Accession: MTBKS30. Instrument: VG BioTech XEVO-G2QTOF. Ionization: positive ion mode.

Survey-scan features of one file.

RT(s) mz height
599 180.008 1.2e2
599 195.996 1.2e2
599 186.985 2.4e2
599 148.058 1.6e2
600 281.249 2.2e2
600 156.991 2.1e2
600 147.926 1.5e2
600 142.989 1.8e2
600 114.017 1.4e2
600 279.230 2.2e2
601 141.984 2.9e2
601 91.504 3.0e2
601 449.111 1.7e2
601 188.956 1.7e2
601 171.147 1.5e2
602 182.959 1.3e2
602 284.912 2.0e2
602 156.992 2.0e2
602 142.122 1.8e2
602 147.933 1.5e2
602 163.037 2.8e2
602 149.018 1.4e2
603 130.049 2.6e2
603 190.955 1.9e2
603 195.993 1.7e2
603 149.929 1.6e2
603 132.529 1.6e2
603 256.918 1.5e2
603 182.963 1.8e2
603 147.930 2.5e2
603 110.020 1.5e2
604 163.041 2.5e2
604 284.908 2.4e2
604 101.072 2.2e2
604 158.962 1.5e2
604 85.075 1.4e2
604 281.247 1.3e2
604 283.262 3.0e2
604 188.954 2.1e2
604 158.988 1.4e2
605 131.533 3.5e2
605 140.995 3.0e2
605 297.242 2.2e2
605 190.960 1.8e2
605 284.916 1.8e2
605 279.158 1.5e2
605 106.084 1.8e2
606 223.990 2.6e2
606 195.993 1.9e2
606 158.959 1.6e2
606 182.958 1.3e2
606 109.521 1.2e2
607 91.503 3.2e2
607 279.164 2.4e2
607 149.932 1.6e2
607 150.024 1.5e2
607 176.094 1.4e2
607 165.983 1.4e2
608 255.235 2.6e2
608 317.113 1.9e2
608 279.159 3.1e2
608 85.076 1.8e2
608 188.962 1.4e2
608 281.251 1.7e2
608 115.965 1.8e2
608 267.267 1.3e2
609 106.086 1.7e2
609 140.992 1.7e2
609 110.018 1.3e2
609 148.061 1.7e2
609 94.043 1.3e2
609 186.981 4.0e2
609 130.048 2.3e2
609 185.989 1.4e2
609 142.989 1.2e2
609 110.021 2.0e2
610 171.150 1.4e2
610 279.164 1.3e2
610 156.991 3.6e2
610 91.506 2.4e2
610 165.987 1.6e2
611 142.122 2.5e2
611 141.981 2.5e2
611 284.909 2.0e2
611 648.213 1.3e2
611 143.956 1.3e2
611 109.521 1.4e2
612 281.245 2.8e2
612 188.957 1.9e2
612 160.982 1.3e2
612 223.992 3.1e2
612 147.932 1.7e2
612 113.016 3.9e2
612 284.265 2.0e2
612 91.005 1.5e2
613 148.059 2.4e2
613 224.166 1.3e2
613 151.035 1.5e2
613 112.518 4.1e2
613 279.238 1.9e2
613 178.989 1.4e2
614 223.988 3.8e2
614 182.961 3.2e2
614 190.958 2.4e2
614 267.264 1.8e2
614 149.931 1.7e2
614 195.992 1.6e2
614 114.016 1.3e2
614 169.087 1.3e2
615 281.249 1.9e2
615 449.109 1.8e2
615 223.981 2.0e2
615 171.145 1.3e2
615 223.992 2.3e2
615 147.929 1.3e2
616 160.981 1.8e2
616 113.018 3.5e2
616 163.038 3.1e2
616 171.151 1.3e2
617 94.045 2.9e2
617 147.932 1.8e2
617 94.546 1.3e2
618 148.058 2.0e2
618 142.121 2.0e2
618 267.274 1.5e2
618 156.992 2.5e2
618 149.928 2.0e2
618 284.269 3.0e2
618 140.995 2.4e2
618 188.952 1.3e2
618 284.911 2.6e2
619 94.047 2.0e2
619 171.147 1.6e2
619 91.503 2.5e2
619 465.168 1.3e2
619 141.983 2.7e2
620 110.019 2.0e2
620 171.154 1.3e2
620 449.111 1.3e2
620 156.988 1.9e2
620 256.919 1.6e2
620 149.020 2.0e2
620 176.093 1.5e2
621 267.267 2.2e2
621 142.125 1.9e2
621 85.076 1.7e2
621 106.086 1.5e2
621 94.044 2.0e2
621 109.523 1.6e2
621 114.015 1.4e2
621 281.241 1.5e2
622 355.102 1.5e2
622 141.983 3.8e2
622 195.991 1.7e2
622 182.956 1.3e2
622 188.954 1.7e2
623 171.150 1.9e2
623 163.036 2.6e2
623 109.520 2.4e2
623 281.237 1.7e2
623 143.959 1.4e2
623 130.049 3.0e2
623 182.959 2.2e2
623 158.988 1.3e2
623 195.993 1.3e2
624 111.524 4.0e2
624 142.990 1.4e2
624 130.045 1.2e2
624 112.523 1.2e2
624 142.121 1.9e2
624 188.959 1.9e2
624 144.982 1.6e2
624 224.165 1.3e2
625 190.953 1.4e2
625 449.107 1.2e2
625 112.518 3.8e2
625 355.102 1.6e2
625 354.417 1.4e2
626 142.124 1.9e2
626 91.504 2.3e2
626 281.244 2.1e2
626 190.959 2.1e2
626 149.024 1.8e2
627 131.532 2.7e2
627 101.070 2.6e2
627 132.529 1.6e2
627 178.990 1.3e2
628 255.211 3.3e2
628 141.983 3.2e2
628 114.019 1.4e2
628 467.171 1.3e2
628 106.085 2.3e2
628 223.984 2.0e2
629 148.061 2.6e2
629 648.215 1.5e2
629 188.955 1.3e2
629 100.509 1.3e2
629 171.146 3.2e2
629 91.503 2.9e2
629 147.929 2.3e2
629 141.979 1.6e2
629 102.127 2.1e2
629 171.153 1.7e2
629 256.209 1.6e2
629 297.248 1.4e2
629 439.190 1.6e2
630 284.910 2.8e2
630 465.167 2.2e2
630 267.271 1.7e2
630 130.050 3.0e2
630 281.249 2.0e2
630 173.134 3.2e2
630 160.983 1.6e2
631 140.995 3.4e2
631 186.982 3.3e2
631 156.992 2.0e2
631 354.929 1.2e2
631 131.535 2.9e2
631 112.520 3.2e2
632 195.990 2.1e2
632 158.985 1.7e2
632 156.988 1.8e2
632 281.246 1.6e2
632 255.231 2.5e2
632 174.957 1.4e2
632 190.955 1.3e2
633 182.962 2.9e2
633 158.959 1.7e2
633 114.016 2.0e2
633 149.930 2.1e2
634 149.935 1.3e2
634 99.513 1.3e2
635 188.957 2.7e2
635 110.019 2.2e2
635 195.992 1.5e2
635 171.148 1.4e2
635 102.128 1.4e2
635 91.506 2.2e2
635 85.077 1.9e2
635 147.928 1.9e2
635 132.531 1.7e2
636 173.133 1.4e2
636 188.962 2.3e2
636 160.983 2.2e2
636 182.967 1.8e2
636 185.988 1.3e2
636 301.218 1.2e2
636 267.269 3.4e2
636 153.135 1.3e2
637 199.168 1.7e2
638 85.075 2.3e2
638 149.931 2.2e2
638 111.118 1.6e2
639 101.070 2.8e2
639 102.128 1.2e2
639 109.522 1.5e2
639 106.085 1.3e2
639 297.241 1.2e2
639 147.932 2.2e2
639 178.991 1.4e2
639 99.512 1.4e2
640 190.956 2.2e2
641 130.158 1.3e2
641 286.914 1.4e2
641 169.083 1.2e2
641 465.172 2.0e2
641 153.127 1.6e2
641 149.932 1.4e2
642 171.147 1.7e2
642 132.532 1.5e2
642 91.504 3.1e2
642 195.994 1.4e2
642 130.048 2.0e2
642 160.982 1.6e2
643 101.068 1.8e2
643 284.910 3.2e2
643 174.953 1.5e2
643 265.254 1.4e2
643 156.991 2.9e2
643 256.909 1.4e2
643 284.915 2.9e2
643 188.957 2.1e2
643 130.051 1.6e2
643 132.535 1.4e2
644 140.994 3.0e2
644 114.016 1.8e2
644 254.156 1.5e2
644 132.530 1.4e2
644 190.960 2.6e2
644 91.507 1.9e2
644 91.501 1.8e2
644 141.982 3.9e2
645 186.977 2.4e2
645 286.902 1.9e2
645 174.957 1.3e2
645 130.159 1.3e2
645 279.227 1.3e2
645 223.994 2.6e2
645 149.027 1.5e2
646 354.409 2.1e2
646 188.961 1.9e2
647 148.062 1.2e2
647 91.505 2.9e2
647 140.997 1.6e2
650 265.257 1.6e2
650 503.335 1.2e2
650 102.126 1.9e2
650 130.156 1.6e2
650 319.285 2.3e2
651 279.229 1.6e2
651 284.915 1.9e2
651 503.344 1.5e2
652 570.478 1.8e2
652 255.207 1.8e2
652 635.425 3.6e2
652 511.267 2.2e2
652 173.131 1.7e2
652 407.342 1.8e2
652 299.252 1.8e2
652 592.387 1.6e2
652 275.249 1.4e2
652 445.293 1.4e2
653 509.407 2.8e2
653 263.236 2.7e2
653 465.384 2.3e2
653 251.048 1.7e2
653 297.080 1.7e2
653 113.014 1.5e2
653 510.445 1.4e2
653 615.404 1.4e2
653 445.120 3.6e2
653 301.213 2.0e2
653 466.389 2.0e2
653 285.276 1.7e2
653 187.125 1.7e2
653 501.087 1.7e2
653 182.959 1.3e2
653 83.085 1.3e2
653 265.253 3.3e2
653 227.200 2.9e2
653 746.557 2.1e2
653 223.983 1.9e2
653 282.274 1.8e2
653 317.218 1.4e2
653 90.509 1.4e2
653 715.195 1.4e2
653 223.063 1.4e2
653 401.273 1.3e2
654 282.252 2.5e2
654 321.220 2.2e2
654 247.241 2.2e2
654 658.508 1.9e2
654 280.270 1.7e2
654 723.458 1.7e2
655 465.376 3.8e2
655 570.454 3.7e2
655 526.427 3.7e2
655 466.413 3.6e2
655 265.258 2.7e2
655 284.911 1.8e2
655 163.039 1.6e2
655 111.520 1.3e2
655 373.260 3.4e2
655 526.442 3.3e2
655 767.491 3.0e2
655 249.268 2.1e2
655 268.085 1.8e2
655 554.448 1.4e2
655 97.101 1.4e2
656 352.318 3.9e2
656 249.257 3.8e2
656 411.210 3.4e2
656 723.475 2.7e2
656 614.481 2.4e2
656 170.094 2.3e2
656 109.101 2.0e2
656 151.098 1.8e2
656 236.143 1.8e2
656 124.088 1.7e2
656 341.218 1.3e2
656 213.186 2.5e2
656 111.118 1.9e2
656 169.087 1.6e2
656 353.321 1.6e2
656 158.154 1.4e2
656 443.334 1.4e2
656 121.101 1.3e2
656 253.212 1.2e2
658 616.417 3.7e2
658 317.212 3.5e2
658 571.466 2.9e2
658 383.252 2.2e2
658 548.368 1.9e2
658 527.435 1.9e2
658 123.115 1.8e2
658 325.205 1.2e2
658 89.060 1.2e2
659 110.020 3.0e2
659 136.021 2.8e2
659 466.402 2.4e2
